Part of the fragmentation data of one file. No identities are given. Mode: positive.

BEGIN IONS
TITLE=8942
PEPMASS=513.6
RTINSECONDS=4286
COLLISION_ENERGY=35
171.0 56
355.3 50
370.4 38
375.5 392
383.9 58
425.8 83
430.5 73
439.4 411
440.5 65
457.1 173
469.2 49
494.4 137
495.2 168
496.2 249
497.6 47
499.6 99
500.6 130
502.0 999
503.0 67
504.8 94
506.5 47
507.4 111
END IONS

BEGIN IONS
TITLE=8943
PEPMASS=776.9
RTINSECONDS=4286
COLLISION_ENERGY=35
574.3 69
583.4 120
638.6 86
644.4 120
647.6 143
661.5 58
683.3 72
690.7 62
691.8 60
694.7 84
703.6 77
704.3 309
710.3 56
712.2 109
713.3 127
731.2 165
732.4 72
733.4 63
759.2 999
761.1 83
762.1 764
768.1 188
END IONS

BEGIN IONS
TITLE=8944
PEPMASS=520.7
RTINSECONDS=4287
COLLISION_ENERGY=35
322.9 75
331.3 49
371.6 82
385.2 120
386.0 62
388.3 47
434.6 64
435.6 187
436.2 49
449.1 999
450.0 554
475.4 166
476.4 116
477.2 62
500.1 235
500.9 51
503.5 77
508.3 114
509.1 161
510.3 55
511.2 42
511.9 40
END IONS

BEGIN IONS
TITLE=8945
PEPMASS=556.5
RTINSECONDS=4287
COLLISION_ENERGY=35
441.8 163
474.0 148
483.1 164
489.1 479
496.3 147
498.1 153
499.2 168
512.4 402
513.6 350
536.5 176
538.0 415
539.5 999
540.4 677
541.2 253
542.2 158
544.4 834
545.2 159
545.9 214
547.0 672
547.7 330
549.7 153
556.7 169
END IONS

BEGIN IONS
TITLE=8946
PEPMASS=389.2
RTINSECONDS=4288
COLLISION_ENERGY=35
307.2 165
318.2 140
324.5 121
333.4 173
344.2 162
345.1 331
346.0 120
348.3 114
350.9 133
361.5 130
363.9 143
370.4 927
371.2 999
372.4 166
375.0 123
379.1 186
380.0 236
380.7 223
381.6 297
382.6 164
386.2 116
388.8 330
END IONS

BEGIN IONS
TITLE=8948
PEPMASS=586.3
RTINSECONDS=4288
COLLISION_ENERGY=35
387.3 238
469.7 260
475.8 298
512.1 577
517.3 240
519.3 399
520.5 551
521.8 667
524.1 281
531.1 282
541.7 539
542.4 849
565.7 304
568.3 420
569.6 605
570.9 999
571.6 213
573.6 630
574.7 372
576.6 897
577.5 693
586.5 266
END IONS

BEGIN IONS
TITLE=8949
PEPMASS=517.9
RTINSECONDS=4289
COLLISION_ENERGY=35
171.0 62
322.2 294
368.6 70
382.7 322
388.6 57
391.4 70
424.2 47
429.3 58
432.9 177
438.0 126
446.8 999
454.8 134
474.8 223
475.5 247
499.2 94
500.3 150
501.0 56
502.3 139
503.3 59
506.6 755
507.4 59
508.4 226
END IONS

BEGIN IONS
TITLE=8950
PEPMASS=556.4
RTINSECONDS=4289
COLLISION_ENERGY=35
426.1 151
443.5 149
444.7 185
481.2 311
483.4 199
485.4 267
492.6 268
498.1 160
511.6 247
512.4 315
513.5 214
515.1 221
535.9 155
538.4 818
539.2 500
540.5 999
541.2 284
543.9 508
544.7 792
546.2 703
547.3 843
550.3 260
END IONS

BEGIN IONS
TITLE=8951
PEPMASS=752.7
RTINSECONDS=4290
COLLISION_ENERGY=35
353.2 171
354.2 328
355.1 193
423.3 185
467.4 174
468.3 390
469.3 372
475.5 395
476.4 312
477.5 214
485.3 228
486.2 286
487.2 248
566.4 250
567.2 284
623.7 271
662.6 349
663.5 159
666.3 301
667.2 999
734.4 321
735.4 155
END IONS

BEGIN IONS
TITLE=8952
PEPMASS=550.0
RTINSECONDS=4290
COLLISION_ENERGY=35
421.0 156
462.2 198
477.2 276
482.1 191
483.7 178
485.2 158
487.8 167
505.2 288
506.8 626
509.0 229
531.8 999
533.1 351
534.2 743
535.2 204
536.0 215
538.0 638
539.4 499
540.7 471
541.3 397
542.0 182
543.1 254
549.7 249
END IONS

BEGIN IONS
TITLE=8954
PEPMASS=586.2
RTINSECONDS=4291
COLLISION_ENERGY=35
333.2 181
358.3 197
431.1 298
501.7 195
513.8 328
520.2 245
523.4 266
528.6 412
541.3 198
542.4 895
543.1 201
566.2 233
567.8 245
568.4 573
569.3 251
571.2 541
573.8 999
574.4 197
575.1 248
577.3 871
578.2 202
586.5 379
END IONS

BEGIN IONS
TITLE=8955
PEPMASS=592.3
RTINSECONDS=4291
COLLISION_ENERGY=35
340.3 165
449.6 159
511.0 169
522.9 239
526.8 221
530.4 164
534.2 181
537.5 152
547.9 280
549.3 895
550.2 318
565.9 165
573.2 194
574.3 999
575.4 575
576.3 316
577.6 227
578.3 394
580.2 479
583.1 571
584.3 268
592.3 171
END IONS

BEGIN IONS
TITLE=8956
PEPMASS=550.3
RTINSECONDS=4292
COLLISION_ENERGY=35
409.3 202
436.5 169
478.1 222
486.8 161
489.1 183
493.9 290
495.0 155
505.1 272
505.8 313
507.1 322
531.5 178
532.3 672
533.3 277
534.0 270
534.9 526
536.1 161
537.8 999
538.6 469
539.9 833
541.2 680
544.0 402
550.2 472
END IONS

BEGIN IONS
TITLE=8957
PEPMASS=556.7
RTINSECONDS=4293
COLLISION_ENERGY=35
398.3 145
432.4 232
443.3 160
477.0 152
488.4 148
492.3 176
493.4 186
512.5 180
513.3 280
514.5 419
516.3 143
537.1 171
538.2 688
539.2 487
540.3 744
541.5 334
544.4 999
545.4 954
546.6 955
547.3 396
548.1 606
557.0 236
END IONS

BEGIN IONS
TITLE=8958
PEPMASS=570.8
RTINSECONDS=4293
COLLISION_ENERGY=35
341.5 139
401.6 144
457.3 150
481.2 143
493.3 132
502.9 163
512.6 207
515.4 132
523.3 174
526.6 389
527.5 125
528.4 183
551.5 183
552.4 614
553.4 490
554.3 578
555.5 596
556.3 307
558.6 999
559.7 293
561.3 908
562.7 223
END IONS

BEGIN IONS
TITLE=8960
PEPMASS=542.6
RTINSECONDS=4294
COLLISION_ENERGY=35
355.3 232
414.3 212
468.1 287
480.1 290
481.2 253
482.2 251
483.4 239
484.8 415
498.4 498
499.5 230
513.9 208
516.3 259
521.1 218
522.8 315
524.1 710
525.2 825
526.3 798
530.1 544
530.9 516
531.9 691
532.9 999
533.6 555
END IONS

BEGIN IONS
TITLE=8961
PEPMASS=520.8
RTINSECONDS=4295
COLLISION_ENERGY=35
323.0 65
331.5 107
371.3 152
384.8 115
385.5 151
386.5 77
394.5 43
435.1 239
436.0 113
440.1 45
448.8 621
449.5 999
450.4 335
475.5 301
476.4 136
477.4 64
500.1 235
501.1 95
503.1 72
508.3 174
509.0 266
511.2 45
END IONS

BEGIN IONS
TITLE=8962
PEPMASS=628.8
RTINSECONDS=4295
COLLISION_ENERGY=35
355.2 119
402.2 144
488.9 122
500.1 116
506.4 168
514.4 175
559.1 130
565.5 118
568.1 131
569.6 154
583.9 260
585.3 153
588.1 128
610.5 482
611.4 999
612.5 271
614.5 186
616.2 446
617.3 235
618.6 139
620.2 230
622.3 218
END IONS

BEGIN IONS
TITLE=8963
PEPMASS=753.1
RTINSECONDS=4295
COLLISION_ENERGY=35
354.3 352
441.3 198
467.2 240
468.2 385
469.1 234
476.5 712
478.5 224
485.3 295
486.3 420
487.5 297
558.8 218
566.4 282
567.1 419
568.2 215
625.4 259
663.2 417
666.3 226
667.3 999
668.2 929
735.1 408
736.1 272
744.1 219
END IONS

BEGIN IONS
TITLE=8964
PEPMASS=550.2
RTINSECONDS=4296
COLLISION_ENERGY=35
465.6 259
475.3 227
477.5 340
485.2 295
488.2 406
491.5 198
493.7 248
506.1 317
508.2 397
524.3 194
530.6 315
531.4 267
532.3 820
533.4 981
534.4 999
536.5 239
538.1 990
538.8 527
540.0 811
540.9 621
541.9 839
548.4 241
END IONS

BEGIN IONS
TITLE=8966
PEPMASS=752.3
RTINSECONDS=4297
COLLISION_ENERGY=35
354.2 235
355.2 155
423.3 142
467.2 226
468.3 355
469.2 219
470.4 140
475.3 373
476.4 385
485.3 293
486.3 225
565.7 164
566.6 335
623.2 295
661.4 227
662.6 236
663.6 177
666.0 270
666.8 999
734.1 359
734.7 220
742.6 151
END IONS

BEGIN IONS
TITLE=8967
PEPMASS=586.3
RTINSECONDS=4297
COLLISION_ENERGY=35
465.6 215
467.4 200
478.1 204
503.3 334
511.8 432
515.8 204
518.9 776
528.7 256
541.2 421
542.4 618
543.6 485
544.7 233
546.1 253
559.8 182
568.0 702
569.2 446
570.4 376
571.3 196
572.0 301
573.7 515
575.9 665
577.5 999
END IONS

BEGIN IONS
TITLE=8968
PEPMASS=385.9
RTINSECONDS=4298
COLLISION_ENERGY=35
293.7 272
314.6 348
324.9 245
326.0 231
330.3 207
340.9 999
342.1 507
343.9 355
345.3 251
357.0 252
358.9 293
360.9 214
362.8 210
367.3 873
368.3 482
371.3 550
375.1 356
376.3 624
377.2 341
378.6 334
380.5 249
385.6 874
END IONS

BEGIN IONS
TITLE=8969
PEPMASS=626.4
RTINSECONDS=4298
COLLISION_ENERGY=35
298.1 164
466.4 145
468.2 150
495.3 460
509.4 164
512.0 224
513.1 555
550.5 128
555.2 226
557.8 175
562.2 185
570.9 129
581.6 222
582.4 313
583.4 259
585.6 272
607.9 690
608.6 999
609.5 618
610.7 283
614.6 224
616.9 460
END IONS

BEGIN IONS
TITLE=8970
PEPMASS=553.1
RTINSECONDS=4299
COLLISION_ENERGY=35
365.2 223
466.7 213
468.2 225
489.6 376
491.5 338
495.8 318
508.7 301
510.4 695
511.4 406
533.7 351
534.8 347
535.5 700
536.5 568
537.2 999
537.9 700
538.5 204
540.4 227
541.2 756
542.1 254
543.1 873
543.8 872
545.2 243
END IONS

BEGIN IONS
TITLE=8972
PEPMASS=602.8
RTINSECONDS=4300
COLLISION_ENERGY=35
349.6 135
375.2 142
415.2 152
466.9 139
474.4 242
484.1 181
487.4 138
492.4 133
510.2 181
528.9 243
545.0 330
546.5 300
559.3 493
584.5 522
585.4 554
587.0 541
590.6 538
591.3 188
592.4 294
593.5 999
594.4 258
602.4 292
END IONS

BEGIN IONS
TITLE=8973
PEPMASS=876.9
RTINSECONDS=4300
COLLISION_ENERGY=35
635.3 71
643.5 81
694.7 74
700.3 82
706.9 75
737.8 111
748.0 138
791.2 129
793.2 87
796.3 112
797.5 71
812.5 121
813.6 127
816.7 109
818.1 75
856.9 185
858.9 999
859.5 174
860.8 156
861.6 94
863.0 428
864.9 364
END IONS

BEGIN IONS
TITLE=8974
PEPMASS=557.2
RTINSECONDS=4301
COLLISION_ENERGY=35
392.0 165
483.3 306
485.9 259
493.5 218
495.2 138
497.2 223
512.8 348
513.6 156
514.6 490
536.7 184
539.1 420
540.4 809
541.8 642
543.3 422
544.9 999
545.7 654
547.0 407
548.0 357
548.9 204
550.4 160
551.4 348
557.4 222
END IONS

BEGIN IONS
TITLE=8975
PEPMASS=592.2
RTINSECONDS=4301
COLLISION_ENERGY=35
408.1 278
409.8 176
436.0 211
478.2 184
519.7 270
522.3 259
532.1 190
533.2 185
536.1 264
547.0 191
547.8 232
571.5 205
573.0 175
574.4 999
575.4 331
576.1 598
577.0 509
579.8 313
581.0 289
582.8 873
583.5 317
584.5 193
END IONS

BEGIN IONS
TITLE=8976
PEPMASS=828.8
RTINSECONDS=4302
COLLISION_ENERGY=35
299.4 234
396.3 296
475.5 648
476.3 220
493.4 344
509.3 599
527.3 273
578.6 256
588.5 260
606.4 627
623.7 298
624.5 999
625.4 304
641.5 779
661.5 649
662.6 216
755.4 362
756.3 410
783.3 284
810.2 483
811.3 510
819.7 654
END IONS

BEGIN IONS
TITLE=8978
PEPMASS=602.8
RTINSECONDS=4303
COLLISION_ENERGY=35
432.3 221
476.1 507
487.4 213
488.1 278
490.2 307
515.0 226
517.4 222
533.5 318
544.1 383
545.3 328
546.5 586
558.1 509
559.8 222
585.2 459
586.1 366
587.3 690
588.1 229
589.2 309
590.2 384
591.0 999
593.2 593
594.4 724
END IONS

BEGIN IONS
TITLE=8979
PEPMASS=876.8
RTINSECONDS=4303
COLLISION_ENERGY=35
691.4 122
734.0 130
739.7 142
756.1 198
759.4 105
796.2 159
803.4 171
804.6 345
805.5 139
808.3 231
813.4 317
815.6 111
818.8 113
856.2 125
857.1 190
858.5 999
859.2 898
860.8 444
861.7 126
863.0 490
863.7 125
864.7 213
END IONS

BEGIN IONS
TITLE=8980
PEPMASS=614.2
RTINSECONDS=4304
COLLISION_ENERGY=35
471.3 141
507.1 167
529.1 286
536.8 167
541.9 151
543.8 172
545.4 456
550.8 410
554.2 205
558.1 140
569.5 342
570.4 199
571.4 474
595.8 999
596.8 320
597.7 198
598.5 237
599.5 309
600.3 149
602.0 827
603.9 180
605.1 242
END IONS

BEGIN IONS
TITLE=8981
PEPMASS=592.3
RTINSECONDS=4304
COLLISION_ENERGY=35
408.4 186
475.4 168
503.4 233
506.7 204
517.9 166
521.5 148
528.9 315
529.8 198
531.2 260
547.9 400
548.9 278
551.7 148
573.4 398
574.4 999
575.4 508
576.8 321
577.8 299
578.8 199
580.1 447
581.6 341
583.2 916
584.2 213
END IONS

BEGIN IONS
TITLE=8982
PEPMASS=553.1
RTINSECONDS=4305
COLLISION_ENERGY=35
365.3 314
424.3 154
440.1 123
478.6 155
480.2 168
493.6 159
495.7 131
497.5 200
509.6 306
510.9 361
512.6 163
513.9 150
534.2 226
535.3 400
536.4 273
537.1 196
537.9 999
540.7 301
541.4 306
542.9 699
543.9 905
544.7 212
END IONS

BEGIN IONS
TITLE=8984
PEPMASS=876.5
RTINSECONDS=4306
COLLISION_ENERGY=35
728.8 130
748.8 145
759.5 223
784.6 300
788.5 239
791.0 151
804.2 260
812.4 131
813.2 218
814.2 158
816.2 140
833.5 134
835.7 133
857.1 174
858.4 999
860.6 148
861.8 618
862.6 346
863.7 381
864.4 320
866.3 176
867.2 137
END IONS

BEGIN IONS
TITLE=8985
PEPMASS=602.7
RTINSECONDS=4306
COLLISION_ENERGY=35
387.8 225
455.1 232
458.5 239
480.1 286
509.2 220
512.0 454
516.9 278
528.9 300
536.2 228
558.6 394
559.3 444
560.3 323
561.3 215
582.4 270
584.6 953
585.5 450
586.7 403
591.0 999
592.6 850
593.8 712
596.0 272
598.6 302
END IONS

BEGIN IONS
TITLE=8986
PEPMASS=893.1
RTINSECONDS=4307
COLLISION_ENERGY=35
748.7 239
761.2 193
772.6 300
801.6 317
802.7 210
804.9 300
810.0 217
819.6 227
822.5 235
825.6 358
826.9 240
829.7 222
831.8 471
833.2 248
849.0 225
873.4 999
874.5 578
875.7 661
877.4 316
878.6 644
879.5 227
881.3 630
END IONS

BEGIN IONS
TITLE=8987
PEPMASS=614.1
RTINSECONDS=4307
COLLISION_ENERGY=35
445.4 310
498.6 498
503.6 340
524.5 485
526.1 308
541.8 284
552.3 502
555.8 318
569.6 653
570.6 646
571.6 612
587.3 392
593.6 339
595.3 800
596.3 749
597.2 358
598.1 999
601.4 573
602.0 304
604.2 946
604.9 492
605.6 365
END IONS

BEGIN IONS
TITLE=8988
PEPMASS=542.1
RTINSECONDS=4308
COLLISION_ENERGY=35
355.3 280
395.2 172
413.7 161
456.3 146
472.4 157
479.5 190
484.2 153
497.2 298
498.2 155
499.3 180
500.5 171
523.2 657
524.2 999
525.5 544
526.6 480
527.9 193
529.3 668
530.4 496
531.7 466
532.6 689
533.8 185
541.8 189
END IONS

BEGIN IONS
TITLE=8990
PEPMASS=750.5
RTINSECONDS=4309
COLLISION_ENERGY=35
308.2 97
315.2 95
353.1 287
354.2 181
355.3 95
371.3 119
388.4 105
422.2 212
440.3 171
450.2 143
457.3 113
467.2 314
468.3 423
475.3 658
485.4 524
508.4 195
565.4 530
622.0 309
661.4 559
665.5 999
732.9 296
733.6 109
END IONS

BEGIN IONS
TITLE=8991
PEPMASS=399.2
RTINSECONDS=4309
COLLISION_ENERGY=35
237.0 204
285.9 546
314.0 246
325.0 246
333.2 242
336.7 427
340.6 346
343.4 268
354.5 287
355.3 546
357.5 488
370.7 357
373.1 290
380.5 346
381.2 433
386.3 197
387.1 378
389.7 999
390.8 389
391.4 330
393.4 275
399.1 472
END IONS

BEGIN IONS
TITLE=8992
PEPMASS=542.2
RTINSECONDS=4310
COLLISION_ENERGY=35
355.2 320
467.8 172
470.8 215
473.4 160
481.6 291
483.0 294
484.4 152
497.3 382
498.3 217
522.2 199
523.4 519
524.4 999
525.5 809
526.6 250
527.6 427
529.5 414
530.2 291
531.4 664
532.3 584
533.1 841
534.0 281
542.1 160
END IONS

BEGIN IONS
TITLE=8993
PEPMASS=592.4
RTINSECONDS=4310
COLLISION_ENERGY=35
408.3 224
419.4 175
518.1 201
520.0 242
520.7 219
527.8 211
533.7 238
548.3 374
549.4 316
550.4 256
557.0 212
567.7 172
572.3 157
574.4 999
575.3 300
576.2 553
577.1 210
577.8 371
578.8 340
580.3 625
583.2 597
592.4 249
END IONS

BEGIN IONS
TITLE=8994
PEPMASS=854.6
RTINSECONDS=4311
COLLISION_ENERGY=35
475.4 400
499.5 353
578.5 288
596.6 495
613.5 840
661.5 606
685.0 218
727.3 264
732.7 343
741.5 919
781.9 246
789.7 562
790.6 235
793.9 265
814.6 933
834.5 307
836.2 999
837.0 877
838.7 363
839.3 227
839.9 650
842.3 266
END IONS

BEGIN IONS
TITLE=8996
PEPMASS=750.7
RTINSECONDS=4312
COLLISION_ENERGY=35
240.1 78
315.2 87
353.2 233
354.2 189
371.3 85
388.5 86
422.2 144
440.4 122
450.2 121
457.4 101
467.2 282
468.3 251
475.4 569
485.3 376
508.6 168
565.5 386
622.1 171
656.9 127
661.4 390
662.5 102
665.6 999
733.1 329
END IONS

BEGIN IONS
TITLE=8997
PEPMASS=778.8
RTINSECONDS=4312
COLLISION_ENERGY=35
426.3 92
576.2 103
584.5 164
585.2 247
640.1 181
648.3 145
649.1 283
661.5 133
690.7 97
696.3 205
704.2 137
704.9 250
705.7 292
713.5 91
714.2 169
717.3 87
760.0 529
760.7 879
761.6 107
763.0 685
763.8 222
769.1 999
END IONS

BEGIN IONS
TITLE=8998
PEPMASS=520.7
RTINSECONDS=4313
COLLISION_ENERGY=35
322.6 45
331.3 53
371.3 77
384.4 77
385.4 166
386.6 71
393.9 49
434.5 130
435.2 171
436.0 94
440.6 54
448.6 499
449.4 999
450.5 148
475.5 294
476.5 133
477.5 46
499.8 121
500.6 140
502.8 68
508.6 332
509.4 45
END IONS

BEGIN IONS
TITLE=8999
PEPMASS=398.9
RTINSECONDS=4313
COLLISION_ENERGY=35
286.2 268
315.7 281
324.0 271
325.0 246
327.1 311
337.4 277
339.7 268
354.2 639
355.0 598
357.0 256
358.7 342
372.3 621
380.2 543
381.2 999
382.0 313
383.2 613
385.3 413
386.6 331
389.2 528
389.8 683
391.0 624
399.1 354
END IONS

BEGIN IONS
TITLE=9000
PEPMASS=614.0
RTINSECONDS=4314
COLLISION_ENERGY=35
347.2 202
445.5 237
473.2 163
504.9 264
506.8 155
529.1 220
539.6 194
541.8 225
554.5 187
556.3 229
569.4 260
570.5 786
571.7 246
595.5 744
596.1 648
597.4 266
598.6 427
601.5 999
602.8 311
604.3 594
605.3 270
613.8 315
END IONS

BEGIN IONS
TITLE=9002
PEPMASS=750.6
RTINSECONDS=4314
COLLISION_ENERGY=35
260.2 119
315.2 138
353.2 246
354.2 315
371.3 158
388.4 156
422.4 190
440.3 251
457.3 143
467.3 418
468.4 370
475.5 682
485.4 618
508.4 167
565.6 586
621.9 278
656.8 117
661.5 542
665.4 999
666.0 216
732.9 290
733.7 133
END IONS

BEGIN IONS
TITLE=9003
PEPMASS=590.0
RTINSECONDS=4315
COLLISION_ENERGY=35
447.5 192
461.5 313
500.0 222
511.5 318
516.9 318
518.6 302
525.1 431
527.1 296
529.2 284
533.1 277
545.3 297
546.3 247
547.2 576
571.5 497
572.3 415
573.7 527
574.5 660
575.5 319
577.8 499
579.2 842
580.3 999
581.1 729
END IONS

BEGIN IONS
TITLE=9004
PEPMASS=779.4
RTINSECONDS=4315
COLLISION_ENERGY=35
475.5 230
525.4 262
542.4 263
576.1 193
584.8 424
585.7 346
640.2 277
648.9 287
649.7 308
661.6 293
665.7 272
693.6 164
705.0 150
705.7 472
706.6 163
760.9 921
761.5 260
762.2 242
763.5 414
764.3 299
769.7 999
770.6 183
END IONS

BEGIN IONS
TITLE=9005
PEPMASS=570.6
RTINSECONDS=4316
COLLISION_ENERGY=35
450.4 145
456.2 128
479.7 155
489.9 131
507.3 125
508.2 185
512.5 464
514.3 150
526.2 460
527.4 141
528.0 272
552.2 301
553.1 368
554.5 499
555.3 243
556.0 373
558.5 742
560.6 868
561.3 999
562.4 234
565.2 146
570.9 146
END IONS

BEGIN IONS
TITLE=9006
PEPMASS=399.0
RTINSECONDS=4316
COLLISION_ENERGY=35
285.5 165
286.2 114
323.1 173
325.5 135
327.1 114
331.1 125
333.0 143
340.4 163
344.1 130
354.1 237
355.1 250
371.8 130
380.1 255
381.3 999
384.2 118
385.8 143
389.1 252
390.0 512
390.9 194
391.6 117
393.9 139
395.1 169
END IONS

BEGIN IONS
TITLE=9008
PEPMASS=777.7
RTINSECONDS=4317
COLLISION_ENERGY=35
574.5 123
583.7 209
638.6 120
644.5 167
647.8 224
690.4 118
695.3 116
703.3 123
704.3 491
705.1 125
712.3 178
713.2 255
731.6 171
733.7 131
758.9 357
759.5 999
760.2 600
762.0 885
762.6 790
765.7 119
768.1 413
768.7 223
END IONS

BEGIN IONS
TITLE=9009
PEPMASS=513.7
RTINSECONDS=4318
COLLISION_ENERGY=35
355.2 100
370.0 78
375.3 234
376.0 128
383.8 105
439.2 283
440.1 149
453.3 110
456.3 100
457.3 112
469.2 125
470.0 94
495.1 503
496.2 316
497.2 199
498.1 119
500.2 394
501.8 999
502.6 272
503.7 238
504.5 174
507.7 189
END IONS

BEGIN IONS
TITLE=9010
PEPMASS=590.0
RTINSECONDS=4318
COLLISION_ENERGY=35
458.2 236
460.2 177
462.7 188
477.7 269
508.7 286
511.5 328
517.5 174
528.3 167
530.2 168
531.3 170
546.2 568
554.5 215
570.5 386
572.2 484
573.5 781
574.8 579
577.8 999
579.0 726
579.9 710
580.5 524
581.2 156
589.7 239
END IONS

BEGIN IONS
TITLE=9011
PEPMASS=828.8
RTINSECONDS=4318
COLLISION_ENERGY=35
299.3 322
379.3 262
396.3 264
475.4 519
476.5 272
493.2 403
494.3 264
509.4 632
527.4 334
606.4 992
607.4 389
624.5 999
625.4 309
641.4 783
642.5 349
661.6 578
662.4 279
755.8 302
810.9 764
811.8 540
819.6 463
820.2 371
END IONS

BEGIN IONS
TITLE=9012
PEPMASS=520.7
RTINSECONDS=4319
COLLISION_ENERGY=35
322.9 74
331.4 91
371.3 64
377.9 53
384.4 84
385.4 159
386.6 91
393.5 59
434.4 117
435.4 254
441.0 58
448.2 165
449.2 999
450.0 539
475.3 255
476.5 111
500.2 177
500.9 91
502.4 91
503.4 73
508.7 263
511.6 114
END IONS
